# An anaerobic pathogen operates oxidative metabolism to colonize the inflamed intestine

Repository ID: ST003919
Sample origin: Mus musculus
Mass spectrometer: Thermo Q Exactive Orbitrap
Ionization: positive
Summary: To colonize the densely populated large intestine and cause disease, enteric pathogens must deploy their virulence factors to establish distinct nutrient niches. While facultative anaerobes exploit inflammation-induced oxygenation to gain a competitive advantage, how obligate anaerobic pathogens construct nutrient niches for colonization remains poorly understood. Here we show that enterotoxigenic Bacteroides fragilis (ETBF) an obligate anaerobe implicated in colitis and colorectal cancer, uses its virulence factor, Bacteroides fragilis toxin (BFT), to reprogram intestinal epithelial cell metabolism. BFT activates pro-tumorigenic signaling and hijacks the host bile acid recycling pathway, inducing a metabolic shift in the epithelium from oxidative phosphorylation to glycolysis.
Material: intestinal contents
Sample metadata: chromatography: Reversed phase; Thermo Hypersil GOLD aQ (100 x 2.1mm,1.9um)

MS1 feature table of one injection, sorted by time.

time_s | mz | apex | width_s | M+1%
686 | 441.2020 | 7.5e6 | 3 | 26
686 | 463.1839 | 8.4e5 | 3 | 28
687 | 83.0609 | 1.2e6 | 1 | -
689 | 285.0758 | 4.0e6 | 4 | 17
689 | 319.1653 | 2.9e6 | 3 | 17
689 | 611.2668 | 1.1e6 | 3 | 29
689 | 118.0862 | 2.2e6 | 4 | -
691 | 83.0609 | 1.1e6 | 4 | -
692 | 83.0608 | 1.7e6 | 3 | -
693 | 632.3096 | 7.7e5 | 5 | -
693 | 498.2884 | 7.6e6 | 7 | 26
693 | 928.4346 | 1.9e6 | 5 | -
693 | 462.2671 | 9.8e5 | 8 | -
693 | 596.2559 | 4.0e6 | 6 | 30
693 | 944.9595 | 1.8e6 | 6 | 87
693 | 920.9210 | 7.7e5 | 5 | -
694 | 733.4168 | 7.3e5 | 3 | 89
694 | 618.2376 | 2.4e6 | 11 | 34
694 | 927.9330 | 2.1e6 | 5 | 59
694 | 919.4197 | 1.9e6 | 4 | 105
694 | 929.4342 | 8.3e5 | 5 | 22
694 | 631.8092 | 2.4e6 | 6 | 16
694 | 349.2584 | 3.1e6 | 3 | 21
694 | 920.4210 | 1.5e6 | 4 | 28
695 | 516.2991 | 1.3e6 | 5 | 28
697 | 480.2778 | 3.0e6 | 7 | 28
697 | 83.0608 | 1.7e6 | 5 | -
697 | 650.3896 | 7.6e5 | 3 | 117
697 | 90.5262 | 7.3e5 | 13 | -
700 | 406.2951 | 8.3e5 | 2 | 23
700 | 403.1023 | 8.1e5 | 3 | 22
701 | 83.0608 | 1.4e6 | 3 | -
702 | 321.1809 | 2.8e6 | 3 | 18
702 | 118.0862 | 2.2e6 | 5 | -
705 | 309.0869 | 2.6e6 | 4 | 19
706 | 118.0862 | 2.1e6 | 3 | -
707 | 83.0609 | 1.1e6 | 3 | 2
707 | 118.0862 | 2.2e6 | 4 | -
708 | 232.0969 | 7.6e5 | 4 | 14
709 | 585.3972 | 8.0e5 | 6 | 31
